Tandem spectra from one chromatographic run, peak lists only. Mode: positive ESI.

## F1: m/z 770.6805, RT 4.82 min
<masses>477.269 609.323 609.832 267.134 743.942 231.168 687.405 687.894 633.368 120.082 610.325 744.444 637.854 673.393 683.370 766.760 741.378 682.861 207.094 766.925 383.149 744.940 590.783 634.390 478.268 215.136 746.446 747.464</masses>
<heights>100 99 73 39 34 31 31 29 28 26 24 24 23 23 23 22 21 19 18 17 17 17 17 17 17 16 16 15</heights>

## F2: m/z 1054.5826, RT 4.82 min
<masses>1054.582 518.295 760.423 923.485 631.377 761.430 647.339 419.230 924.485 348.190 632.381 925.489 405.207 810.412 762.418 707.407 355.239 636.381 603.396 537.291 895.482 682.353 440.338 824.401 447.262 1052.851 636.351 490.302</masses>
<heights>100 44 44 39 33 29 18 15 15 13 13 8 8 8 8 7 7 7 6 6 6 6 6 6 6 6 6 6</heights>

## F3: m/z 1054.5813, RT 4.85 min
<masses>1054.586 760.421 631.383 518.295 923.486 924.492 761.425 519.297 632.380 647.336 419.228 762.431 810.400 391.233 537.288 490.308 925.495 637.363 811.401 1036.569 576.306 603.394 824.424 420.234 327.240 532.322 484.279 732.421</masses>
<heights>100 32 24 21 20 16 12 9 9 8 6 6 5 5 5 4 4 4 4 3 3 3 3 3 3 3 3 3</heights>

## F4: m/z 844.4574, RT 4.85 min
<masses>834.423 417.714 835.425 499.248 793.118 793.455 760.421 136.076 607.304 229.154 286.177 418.217 836.415 551.296 548.789 760.095 657.352 689.720 173.090 444.261 263.137 499.739 737.372 727.397 166.091 841.919 761.435 727.084</masses>
<heights>100 75 45 42 41 33 30 28 24 22 22 22 21 17 17 17 16 16 15 15 14 13 13 12 12 12 11 10</heights>

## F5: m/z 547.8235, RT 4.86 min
<masses>229.154 173.128 166.089 201.116 486.255 234.121 410.273 136.077 490.224 310.112 525.269 268.166 120.083 354.209 251.078 468.243 282.124 187.148 230.159 542.340 314.205 354.138 462.561 496.334 87.101 406.189 233.166 101.071</masses>
<heights>100 24 14 12 12 11 11 9 9 8 8 8 7 7 7 7 6 6 6 6 6 6 6 6 6 6 6 6</heights>

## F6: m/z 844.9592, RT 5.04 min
<masses>844.962 443.246 346.200 843.141 728.916 843.382 663.366 663.877 229.159 201.127 727.368 284.161 786.415 300.199 787.421 836.449 729.900 658.374 505.207 673.360 782.143 546.323 442.216 347.198 615.839 233.156 733.433 841.965</masses>
<heights>100 39 39 37 35 30 21 19 17 16 14 14 14 14 14 14 14 14 13 13 13 12 12 12 12 12 12 12</heights>

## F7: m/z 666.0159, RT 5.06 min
<masses>235.109 207.112 334.173 208.115 660.366 660.859 159.093 472.252 611.318 428.245 586.833 568.301 663.827 329.163 244.106 636.664 663.286 295.686 186.082 539.664 542.244 547.279 629.530 329.142 215.167 555.780 524.258 517.315</masses>
<heights>100 93 30 29 25 20 19 17 17 16 15 14 14 14 14 13 13 13 13 13 13 13 12 12 12 12 11 11</heights>

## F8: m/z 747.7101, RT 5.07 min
<masses>747.709 246.089 333.123 742.041 104.053 703.372 435.174 741.697 741.387 120.083 229.066 742.362 462.182 452.195 481.191 201.067 218.097 230.067 247.086 716.916 480.196 203.136 660.011 736.034 579.252 732.380 517.303 729.345</masses>
<heights>100 25 16 15 14 11 9 9 9 8 8 7 7 7 6 6 6 5 5 5 5 5 4 4 4 4 4 4</heights>

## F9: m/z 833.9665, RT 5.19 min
<masses>833.963 450.235 563.321 662.380 775.475 322.146 519.224 779.371 451.243 262.117 674.367 234.125 776.483 189.121 110.071 802.450 564.318 825.463 812.900 136.078 86.094 775.432 777.478 775.917 323.145 763.051 565.309 769.756</masses>
<heights>100 39 36 28 26 24 21 16 15 14 14 13 13 13 12 12 11 11 11 10 10 10 10 9 9 9 9 8</heights>

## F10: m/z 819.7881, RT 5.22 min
<masses>557.314 756.411 819.781 752.101 628.351 757.418 558.323 399.178 629.356 737.883 753.098 738.391 752.432 794.952 814.125 795.436 693.422 300.122 693.899 325.186 681.362 169.137 203.062 794.425 435.251 371.188 700.339 724.395</masses>
<heights>100 100 89 74 56 38 33 31 29 28 28 26 26 26 24 24 23 21 21 19 18 18 17 17 17 16 16 16</heights>

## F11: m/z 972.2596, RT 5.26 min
<masses>302.134 793.770 253.121 403.177 303.135 760.082 120.079 529.237 755.351 136.075 364.147 672.819 382.158 793.133 673.832 848.137 673.318 847.795 383.165 760.431 727.741 335.154 926.007 966.801 760.776 969.635 607.332 852.369</masses>
<heights>100 29 27 21 20 20 18 15 14 14 14 14 13 12 12 11 11 11 10 9 9 9 9 9 9 9 9 9</heights>

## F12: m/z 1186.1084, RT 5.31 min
<masses>401.201 589.278 502.248 402.214 874.418 383.196 590.272 403.203 794.790 850.998 571.298 302.158 472.198 878.435 846.420 661.461 1021.449 503.252 1108.510 1125.292 401.398 960.567 980.163 181.082 1183.969 1065.838 928.862 1169.641</masses>
<heights>100 44 40 14 8 7 7 7 6 6 5 5 5 5 5 5 5 5 5 5 5 5 5 4 4 4 4 4</heights>

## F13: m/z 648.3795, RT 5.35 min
<masses>229.153 217.142 245.131 598.349 231.094 287.167 129.103 172.112 230.159 485.268 346.180 511.786 266.158 357.172 570.361 315.169 428.244 623.336 246.130 203.106 455.210 229.115 376.227 201.122 86.093 217.068 442.261 429.250</masses>
<heights>100 14 13 12 11 10 9 9 8 8 7 7 7 7 7 6 6 6 6 6 6 6 6 6 6 5 5 5</heights>

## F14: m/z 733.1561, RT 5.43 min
<masses>733.164 665.621 728.907 591.587 392.288 120.081 727.568 215.142 729.399 629.325 385.186 235.109 595.095 365.289 367.176 418.204 731.337 269.151 226.150 559.729 707.933 627.589 121.082 532.953 339.290 451.754 731.148 201.114</masses>
<heights>100 43 38 36 36 32 31 29 28 27 25 24 24 23 23 23 23 22 21 21 20 20 20 20 19 19 19 19</heights>

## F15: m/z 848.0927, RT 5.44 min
<masses>848.094 260.107 345.195 374.188 302.153 843.093 808.016 504.226 143.121 203.088 751.398 373.202 175.088 768.359 796.413 185.123 632.340 662.311 845.427 127.090 846.443 120.080 804.394 805.092 828.355 841.906 129.102 844.481</masses>
<heights>100 8 7 6 6 6 6 5 5 5 5 5 5 4 4 4 4 4 4 4 4 4 4 4 3 3 3 3</heights>

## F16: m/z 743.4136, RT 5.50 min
<masses>403.179 177.089 544.330 227.100 184.073 605.557 175.118 155.116 733.164 201.125 681.376 741.362 716.723 442.262 705.035 298.135 470.752 187.110 284.166 191.124 677.746 110.070 732.902 157.136 111.115 677.890 719.879 634.945</masses>
<heights>100 69 57 55 54 50 37 36 32 32 30 29 29 28 27 26 26 26 26 25 25 25 25 24 24 24 24 24</heights>

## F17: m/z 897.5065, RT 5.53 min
<masses>897.508 576.319 788.472 817.978 817.468 689.400 893.456 519.219 448.228 852.968 892.463 779.369 260.160 600.347 853.493 895.489 577.317 816.954 895.980 790.456 768.425 161.093 768.024 690.396 445.245 846.450 687.365 578.318</masses>
<heights>100 53 32 29 20 19 18 17 17 17 16 15 14 14 13 12 12 12 11 10 10 9 9 9 9 8 8 8</heights>

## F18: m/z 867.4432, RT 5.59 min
<masses>229.153 605.553 136.075 529.291 230.156 159.087 793.029 814.723 345.183 838.957 607.561 555.361 711.986 798.372 842.475 604.539 603.271 844.246 554.646 753.108 321.153 510.786 553.387 604.617 679.987 834.415 711.060 563.271</masses>
<heights>100 23 18 14 13 11 11 11 11 10 10 10 10 10 10 10 9 9 9 9 9 9 9 8 8 8 8 8</heights>

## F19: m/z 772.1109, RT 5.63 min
<masses>246.145 184.073 637.841 693.893 686.418 228.135 580.806 229.119 514.263 487.278 581.297 750.432 694.886 637.340 199.178 684.373 132.102 515.275 628.333 143.118 685.376 728.407 101.075 694.390 516.275 359.233 610.322 185.129</masses>
<heights>100 65 41 36 36 33 32 30 30 28 27 26 23 22 22 19 18 18 18 17 17 17 16 15 15 14 14 14</heights>

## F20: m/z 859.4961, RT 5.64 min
<masses>358.172 471.255 359.174 277.157 747.428 341.149 855.768 722.197 855.827 267.121 342.144 756.729 472.246 794.923 195.101 343.197 693.653 791.395 761.118 783.920 678.371 465.231 550.011 130.109 136.078 86.095 811.514 173.128</masses>
<heights>100 17 15 11 10 8 8 8 7 7 7 7 7 7 6 6 6 6 6 6 6 6 6 6 6 6 6 6</heights>

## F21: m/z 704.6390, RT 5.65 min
<masses>184.072 704.631 217.137 86.097 339.281 199.182 153.060</masses>
<heights>100 26 12 6 5 4 4</heights>

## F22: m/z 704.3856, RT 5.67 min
<masses>184.074 704.387 466.276 217.136 120.080 185.077 339.292 137.080 274.268 274.129 300.165 245.132</masses>
<heights>100 42 12 10 7 7 5 4 4 4 4 4</heights>

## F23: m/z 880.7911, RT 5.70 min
<masses>294.179 739.835 825.426 120.078 129.101 242.188 295.182 826.437 880.779 796.372 605.555 860.921 878.967 806.474 184.074 878.506 581.359 807.490 850.991 463.226 603.526 201.117 825.762 665.389 86.101 826.115 683.806 675.299</masses>
<heights>100 32 26 24 22 21 21 20 20 18 18 17 17 17 17 15 15 14 14 13 13 13 13 12 12 12 11 11</heights>

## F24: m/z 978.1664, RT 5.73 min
<masses>230.114 833.004 776.966 833.508 834.014 871.497 777.442 776.474 231.120 950.523 634.291 946.994 447.252 770.190 665.350 867.147 875.360 728.428 948.399 633.332 343.190 722.410 887.479 886.976 908.912 230.183 877.032 458.252</masses>
<heights>100 25 20 18 14 13 12 12 12 11 11 11 11 11 11 11 11 10 10 9 9 9 9 9 9 8 8 8</heights>

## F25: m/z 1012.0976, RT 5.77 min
<masses>1012.101 457.264 458.265 229.152 897.020 758.675 892.817 303.101 747.994 657.234 503.268 834.124 274.119 457.225 283.152 893.388 231.035 1010.342 1004.082 760.619 473.274 539.138 796.191 858.502 949.476 243.099 1010.530 807.590</masses>
<heights>100 28 18 16 9 8 8 8 8 8 7 7 7 7 7 6 6 6 6 6 6 6 6 6 5 5 5 5</heights>

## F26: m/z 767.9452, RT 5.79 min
<masses>767.944 187.145 403.197 506.311 237.123 723.420 717.597 507.309 619.391 702.365 516.281 272.163 719.571 215.136 761.926 394.234 684.367 652.815 393.227 651.386 517.279 749.799 649.880 629.533 620.384 420.208 732.498 656.367</masses>
<heights>100 62 40 22 20 20 17 16 16 15 14 13 13 13 13 13 13 12 12 12 12 11 11 11 11 10 10 10</heights>

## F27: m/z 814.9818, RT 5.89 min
<masses>184.073 812.536 812.623 366.138 274.092 185.080 629.567 168.067 292.101 208.000 204.087 630.620 657.235 515.273 755.699 278.145 812.799 813.213 181.079 401.257 340.297 525.771 614.617 538.291 375.203 631.565 448.132 205.090</masses>
<heights>100 34 22 21 20 19 17 17 16 15 14 10 9 8 8 7 7 7 7 7 6 6 6 6 6 6 6 6</heights>

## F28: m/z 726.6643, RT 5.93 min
<masses>361.273 337.271 339.290 362.269 364.257 619.022 586.530 187.102 392.294 583.504 585.522 307.308 641.195 384.163 666.477 159.092 514.309 337.162 661.705 262.259 688.754 285.048 495.201 622.826 589.566 581.364 446.764 591.322</masses>
<heights>100 47 36 29 24 18 17 16 15 15 14 14 12 12 11 11 11 10 10 10 10 9 9 9 9 9 9 8</heights>

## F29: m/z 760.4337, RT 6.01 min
<masses>184.073 274.092 366.143 204.087 520.505 292.104 577.531 339.291 502.500 367.152 521.514 578.516 186.080 275.096 755.654 420.328 579.529 682.583 393.108 287.163 539.538 168.066 669.725 405.748 381.100 629.325 698.893 367.321</masses>
<heights>100 95 63 58 52 31 26 23 20 19 17 16 15 15 14 14 12 12 11 11 11 10 10 10 10 10 10 10</heights>

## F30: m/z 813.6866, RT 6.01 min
<masses>184.073 208.001 138.056 366.137 274.092 204.090 185.073 629.546 168.066 627.524</masses>
<heights>100 16 11 8 6 6 5 5 4 4</heights>

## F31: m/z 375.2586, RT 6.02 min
<masses>84.083 268.174 91.052 273.261 149.132 290.115 123.124 163.151 252.158 285.201 339.203 183.068 226.148 240.176 317.136 332.136 109.099 189.164 368.188 290.941 329.021 184.127 123.041 233.135 314.065 139.079 269.175 294.192</masses>
<heights>100 85 58 58 55 54 46 45 45 44 43 41 41 41 40 40 40 39 39 38 38 37 36 36 36 36 36 34</heights>

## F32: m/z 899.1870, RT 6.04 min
<masses>229.154 585.329 230.159 586.355 640.360 766.686 849.463 136.073 821.023 322.966 894.816 673.348 458.283 792.934 895.762 896.482 521.269 607.969 692.317 342.239 86.099 798.839 893.505 485.229 495.263 492.295 742.574 205.117</masses>
<heights>100 31 25 22 16 14 13 13 12 11 11 11 10 10 10 10 10 10 10 10 10 9 9 9 9 9 9 9</heights>

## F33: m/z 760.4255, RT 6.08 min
<masses>366.138 274.092 204.084 184.073 520.505 577.517 168.062 521.507 657.236 415.208 437.197 167.032 344.280 292.103 420.321 275.095 538.516 367.323 758.617 617.601 586.361 367.147 277.153 629.325 264.257 138.049 267.115 502.500</masses>
<heights>100 50 49 44 43 30 25 24 21 19 18 17 16 15 15 14 14 12 12 12 11 10 10 10 10 10 10 10</heights>

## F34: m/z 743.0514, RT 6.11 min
<masses>437.195 184.072 605.551 438.196 86.097 603.538 601.506 516.284 136.075 119.084 741.403 424.257 606.567 276.131 629.680 323.184 281.135 331.188 652.425 339.292 455.167 568.147 477.765 640.871 703.033 463.755 325.287 471.236</masses>
<heights>100 52 50 31 15 14 10 9 9 9 9 8 8 8 8 8 7 7 7 7 7 7 7 6 6 6 6 6</heights>

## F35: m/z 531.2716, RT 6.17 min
<masses>119.085 135.078 133.063 118.085 107.084 263.123 116.105 120.087 264.266</masses>
<heights>100 19 12 11 11 9 6 5 4</heights>

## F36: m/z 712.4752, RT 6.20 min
<masses>280.261 437.189 438.198 281.270 136.074 129.101 102.058 299.280 298.268 86.095 120.079 259.107 215.135 366.155 267.123 399.164 686.593 444.719 540.278 463.758 139.071 95.084 339.139 119.086 359.068</masses>
<heights>100 45 12 10 10 8 7 7 6 6 6 6 6 6 6 5 5 5 4 4 4 4 4 4 4</heights>

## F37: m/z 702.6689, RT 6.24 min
<masses>184.072 659.312 273.107 255.096 386.193 337.270 339.287 185.077 660.308</masses>
<heights>100 11 10 7 6 5 5 5 4</heights>

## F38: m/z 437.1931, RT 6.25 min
<masses>437.192 120.086 303.121 184.087 172.950 181.125 118.073 137.098 412.258 190.965 197.096 136.077 216.121 133.057 223.954 183.151 231.019 180.082 193.088 147.116 181.084 192.958 242.954 256.182 258.043 321.229 191.097</masses>
<heights>100 26 13 12 11 10 10 10 9 9 9 8 8 8 7 7 7 7 7 7 6 6 6 6 6 6 5</heights>

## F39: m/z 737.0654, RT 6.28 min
<masses>518.297 314.146 184.071 249.159 277.149 419.232 595.827 726.399 596.328 645.319 243.105 516.269 669.345 332.157 403.193 86.095 348.188 161.090 735.561 315.139 356.215 136.076 631.382 437.191 669.846 725.892 518.782 243.136</masses>
<heights>100 86 74 72 68 58 51 49 48 47 47 45 38 37 35 35 34 34 32 30 29 29 29 29 29 27 26 25</heights>

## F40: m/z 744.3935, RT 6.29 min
<masses>605.548 184.072 606.555 603.530 742.573 348.187 744.403 250.166 604.538 249.158 737.401 596.327 243.107 315.134 607.564 339.294 277.160 605.494 361.268 314.143 406.221 354.136 670.355 485.259 517.286 491.300 185.079 518.309</masses>
<heights>100 69 33 10 10 8 7 7 7 7 7 6 6 6 6 6 5 5 5 5 5 5 5 5 5 5 5 4</heights>

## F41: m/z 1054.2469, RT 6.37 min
<masses>358.171 359.174 1054.242 471.259</masses>
<heights>100 19 13 11</heights>

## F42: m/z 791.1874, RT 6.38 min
<masses>605.549 606.552 603.530 184.071 604.536 607.560 358.172</masses>
<heights>100 43 11 9 8 8 7</heights>

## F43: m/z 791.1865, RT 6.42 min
<masses>605.548 606.552 603.532 607.556 184.072 604.532 358.170</masses>
<heights>100 49 14 13 12 6 5</heights>

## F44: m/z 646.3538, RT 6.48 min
<masses>313.271 283.017 363.283 162.079 121.029 495.154 101.059 511.959 287.145 201.043 130.141 202.115 609.670 119.088 173.023 211.091 254.121 463.759 630.596 130.066 309.126 329.161 109.065 531.557 622.739 215.099 314.277 339.153</masses>
<heights>100 28 16 13 11 11 11 9 9 9 9 9 9 8 8 8 8 8 8 8 8 7 7 7 7 7 7 7</heights>

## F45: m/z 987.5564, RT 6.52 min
<masses>358.173 359.172 471.248 747.333 605.540 360.178 779.103 312.169 571.274 961.471 341.165 599.332 835.596 987.553 167.077 816.168 393.297 415.489 555.294 229.123 573.279 930.967 966.706 323.274 666.643 788.686 261.119 852.457</masses>
<heights>100 32 23 9 9 6 6 6 6 6 6 5 5 5 5 5 5 5 5 5 5 5 5 4 4 4 4 4</heights>

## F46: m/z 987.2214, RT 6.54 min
<masses>358.172 359.173 471.250 478.299 520.339 987.213 130.054 341.153 261.118 879.545 311.153 667.302 597.173 984.622 672.324</masses>
<heights>100 28 16 10 6 5 5 5 5 5 4 4 4 4 4</heights>

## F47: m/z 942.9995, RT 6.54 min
<masses>366.138 657.231 292.106 204.083 520.502 367.140 168.066 658.240 538.506 521.506 274.096 368.145 86.102 502.491 766.362 528.190 319.167 605.534 555.284 766.395 658.352 542.307 719.845 741.642 498.269 936.778 671.333 465.243</masses>
<heights>100 61 38 32 26 25 24 20 19 17 15 13 13 12 10 9 9 9 9 9 9 9 9 9 8 8 8 8</heights>

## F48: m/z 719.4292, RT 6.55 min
<masses>184.072 577.523 200.103 339.268 467.321 356.288 248.137 253.116 269.225 701.414 268.232 129.067 381.178 578.513</masses>
<heights>100 14 14 13 11 10 6 5 5 4 4 4 4 4</heights>

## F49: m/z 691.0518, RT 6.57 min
<masses>184.072 157.061 175.074 345.134 689.325 543.339 367.140 383.166 85.080 482.338 677.480 441.165 478.245 509.485 539.126 685.051 605.565 107.065 132.099 649.714 136.073 173.125 267.124 332.212 240.134 366.137 691.056 328.180</masses>
<heights>100 11 11 9 9 9 9 9 8 8 8 8 8 7 7 7 7 7 7 7 7 7 7 7 7 7 7 6</heights>

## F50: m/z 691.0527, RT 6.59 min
<masses>184.072 237.115 367.171 185.080 570.339 339.289 688.390 147.072 298.336 644.061 175.075 662.157 580.660 689.089 571.050 361.227 427.343 506.306 508.822 427.212 146.986 130.068 409.214 424.297 227.098 362.077 260.027 442.668</masses>
<heights>100 10 10 10 10 10 10 9 9 8 8 8 7 7 7 7 7 7 7 7 7 6 6 6 6 6 6 6</heights>

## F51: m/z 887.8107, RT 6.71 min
<masses>629.553 627.540 630.551 631.564 626.538 645.324 607.564 366.140 161.089 884.628 365.148 341.303 467.219 584.324 885.547 196.074 556.269 414.262 688.859 625.508 473.173 628.550 172.068 547.276 403.201 386.162 405.266 881.787</masses>
<heights>100 54 27 24 15 14 13 13 12 12 10 10 10 10 10 9 9 9 9 9 9 9 8 8 8 8 8 8</heights>

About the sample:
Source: Homo sapiens
Mass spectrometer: maXis
Material: sputum
Method: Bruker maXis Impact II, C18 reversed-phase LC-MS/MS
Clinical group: cystic fibrosis
Extract: ethyl acetate and methanol
Project: Longitudinal CF Sputum Samples
Keywords: Cystic Fibrosis
